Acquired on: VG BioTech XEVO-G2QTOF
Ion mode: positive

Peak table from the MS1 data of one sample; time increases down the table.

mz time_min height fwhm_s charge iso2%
271.075 2.14 4.4e2 4 - -
467.057 2.15 5.9e2 1 - -
128.951 2.15 5.1e2 4 - -
411.068 2.16 9.7e2 3 - -
139.038 2.16 6.1e2 3 - -
411.075 2.16 6.7e2 2 - -
353.088 2.17 9.7e2 2 - -
467.047 2.17 9.5e2 2 - -
426.020 2.17 5.5e2 2 - -
151.073 2.17 4.9e2 2 - -
414.189 2.17 4.3e2 0 - -
328.196 2.17 1.2e3 2 - -
157.049 2.17 4.3e2 2 - -
467.052 2.17 8.4e2 1 1 -
373.114 2.17 5.9e2 1 - -
606.250 2.18 4.4e2 1 - -
458.159 2.18 7.0e2 2 - -
371.101 2.18 6.1e2 3 - -
337.092 2.18 4.7e2 1 - -
259.127 2.19 8.0e2 2 - -
605.218 2.19 5.5e2 1 - -
278.606 2.19 1.1e3 1 1 -
400.149 2.19 1.2e3 1 - -
371.093 2.20 4.3e2 1 - -
308.198 2.20 8.3e2 3 - -
322.217 2.20 5.1e2 1 - -
278.607 2.21 9.8e2 1 - -
501.273 2.21 1.3e3 1 - -
235.115 2.21 1.2e3 3 - -
501.258 2.21 7.3e2 1 - -
115.087 2.21 4.6e2 2 - -
178.048 2.22 6.5e2 0 - -
141.959 2.22 5.2e2 6 - -
413.183 2.22 9.2e2 1 - -
322.212 2.22 6.9e2 1 - -
141.956 2.22 4.7e2 2 - -
322.220 2.23 4.5e2 1 - -
373.108 2.23 4.9e2 1 - -
123.043 2.23 5.7e2 3 - -
138.054 2.24 5.9e2 4 - -
178.050 2.24 4.6e2 1 - -
147.065 2.24 4.3e2 1 - -
605.237 2.25 8.2e2 1 - -
373.114 2.25 4.9e2 2 - -
128.950 2.26 4.4e2 5 - -
605.225 2.26 7.8e2 1 - -
209.092 2.27 1.2e3 3 1 -
605.236 2.27 8.1e2 2 - -
147.065 2.28 4.9e2 1 - -
131.048 2.28 6.9e2 2 - -
121.064 2.28 5.6e2 3 - -
149.060 2.28 5.6e2 2 - -
278.607 2.28 7.1e2 1 - -
181.072 2.28 4.7e2 1 - -
192.065 2.29 1.0e3 3 - -
361.138 2.29 1.2e3 3 - -
141.958 2.29 5.7e2 1 - -
542.227 2.29 7.8e2 1 - -
413.176 2.29 7.5e2 1 - -
158.070 2.30 1.3e3 3 - -
165.055 2.30 5.8e2 3 - -
245.093 2.30 4.8e2 2 - -
249.126 2.31 6.7e2 1 - -
279.607 2.32 8.0e2 1 - -
141.962 2.32 4.4e2 1 - -
130.966 2.32 7.9e2 9 - -
163.041 2.32 5.9e2 3 - -
110.019 2.32 4.5e2 1 - -
289.082 2.32 1.4e3 5 1 -
188.037 2.33 1.2e3 3 - -
605.219 2.33 5.1e2 0 - -
210.116 2.33 6.5e2 1 - -
278.107 2.33 7.5e2 1 - -
186.957 2.33 5.8e2 1 - -
305.059 2.34 6.3e2 1 - -
182.987 2.34 4.8e2 3 - -
428.174 2.34 4.7e2 1 - -
210.110 2.34 5.2e2 1 - -
286.104 2.34 4.3e2 1 - -
128.951 2.34 4.8e2 2 - -
242.090 2.34 4.4e2 2 - -
210.113 2.34 6.5e2 1 - -
145.061 2.34 5.0e2 2 - -
188.033 2.34 4.3e2 1 - -
355.151 2.35 1.2e3 1 - -
141.959 2.35 6.3e2 2 - -
305.065 2.35 7.2e2 2 - -
355.146 2.35 1.1e3 1 - -
247.091 2.35 1.1e3 4 2 -
221.092 2.35 7.3e2 2 - -
249.124 2.35 7.1e2 2 - -
227.104 2.35 6.7e2 3 - -
182.080 2.35 6.5e2 3 - -
261.086 2.35 6.1e2 5 - -
162.573 2.35 4.9e2 2 - -
214.586 2.35 4.7e2 2 - -
606.235 2.36 7.5e2 1 - -
324.140 2.36 4.3e2 2 1 -
241.091 2.36 1.4e3 4 - -
285.595 2.36 1.1e3 3 - -
603.217 2.36 4.3e2 2 - -
289.085 2.36 1.0e3 2 - -
221.091 2.37 7.4e2 1 - -
483.197 2.37 9.1e2 3 - -
557.219 2.37 7.6e2 2 - -
481.177 2.37 5.6e2 1 - -
305.061 2.37 8.6e2 1 - -
428.169 2.37 6.4e2 3 - -
195.579 2.37 4.9e2 2 - -
289.081 2.37 1.3e3 1 - -
355.151 2.37 1.1e3 1 - -
307.086 2.38 7.1e2 1 - -
270.595 2.38 6.5e2 2 - -
320.171 2.38 4.4e2 2 - -
307.093 2.38 9.2e2 1 - -
557.210 2.38 1.1e3 2 - -
241.088 2.38 9.4e2 1 - -
158.117 2.38 4.5e2 2 - -
355.147 2.38 6.4e2 1 - -
139.038 2.39 6.9e2 3 - -
214.089 2.39 1.0e3 1 2 -
619.254 2.39 4.6e2 2 - -
385.111 2.39 5.9e2 1 1 -
202.107 2.40 6.8e2 3 - -
322.214 2.40 7.0e2 1 - -
182.985 2.40 4.6e2 1 - -
254.144 2.41 6.6e2 1 - -
322.210 2.41 5.2e2 2 1 -
267.132 2.41 6.3e2 1 - -
265.118 2.42 1.1e3 3 - -
232.095 2.42 5.9e2 2 - -
605.224 2.42 1.0e3 1 - -
89.109 2.42 4.3e2 1 - -
115.086 2.43 6.6e2 3 - -
221.125 2.43 9.7e2 3 - -
258.132 2.43 4.3e2 1 - -
556.213 2.44 1.0e3 1 - -
254.145 2.44 6.1e2 1 - -
605.292 2.44 6.8e2 1 1 -
279.104 2.44 7.9e2 1 - -
337.138 2.44 4.5e2 1 - -
182.983 2.45 4.9e2 2 - -
606.224 2.45 6.1e2 1 - -
556.220 2.45 5.7e2 1 - -
355.149 2.45 1.2e3 3 - -
251.097 2.46 5.7e2 1 - -
182.081 2.46 7.4e2 2 - -
203.138 2.46 4.4e2 2 - -
193.067 2.46 4.4e2 1 - -
606.246 2.46 1.3e3 2 - -
577.295 2.46 6.3e2 2 - -
327.108 2.47 4.6e2 2 - -
220.114 2.48 5.0e2 1 - -
355.102 2.48 1.1e3 4 1 -
660.173 2.48 4.9e2 3 - -
250.132 2.49 7.7e2 1 - -
279.106 2.50 5.1e2 1 - -
250.125 2.50 5.1e2 1 - -
182.984 2.51 4.4e2 1 - -
236.146 2.53 5.5e2 1 - -
130.966 2.53 7.3e2 5 - -
605.222 2.53 4.3e2 1 1 -
186.956 2.54 4.5e2 3 - -
137.061 2.55 4.6e2 1 - -
110.019 2.56 4.3e2 1 - -
195.065 2.56 1.3e3 2 - -
252.144 2.56 1.2e3 1 - -
212.067 2.56 4.6e2 1 - -
213.076 2.56 7.0e2 3 - -
135.101 2.58 8.1e2 3 - -
110.018 2.58 4.3e2 1 - -
199.061 2.58 5.8e2 2 - -
186.956 2.58 4.3e2 7 - -
605.233 2.59 7.7e2 2 - -
252.146 2.59 6.1e2 2 - -
852.309 2.60 5.6e2 1 - -
605.238 2.60 8.0e2 1 - -
342.206 2.61 5.7e2 2 - -
207.101 2.61 6.5e2 2 - -
691.191 2.63 1.0e3 2 - -
224.125 2.63 4.6e2 2 - -
404.237 2.64 5.5e2 2 - -
474.105 2.64 1.2e3 3 1 -
206.043 2.64 6.8e2 1 - -
110.019 2.64 4.7e2 3 - -
708.178 2.64 5.6e2 1 - -
137.059 2.65 1.1e3 3 - -
499.125 2.65 8.2e2 1 - -
692.188 2.65 6.2e2 3 - -
762.105 2.66 5.0e2 1 - -
705.186 2.66 9.4e2 1 - -
242.145 2.66 8.3e2 2 - -
705.146 2.66 7.8e2 1 - -
142.088 2.66 4.5e2 1 - -
224.131 2.66 5.2e2 3 - -
242.134 2.66 1.1e3 1 - -
223.135 2.66 1.1e3 1 - -
130.967 2.66 5.4e2 1 - -
142.085 2.66 5.3e2 1 - -
499.125 2.67 1.2e3 2 1 -
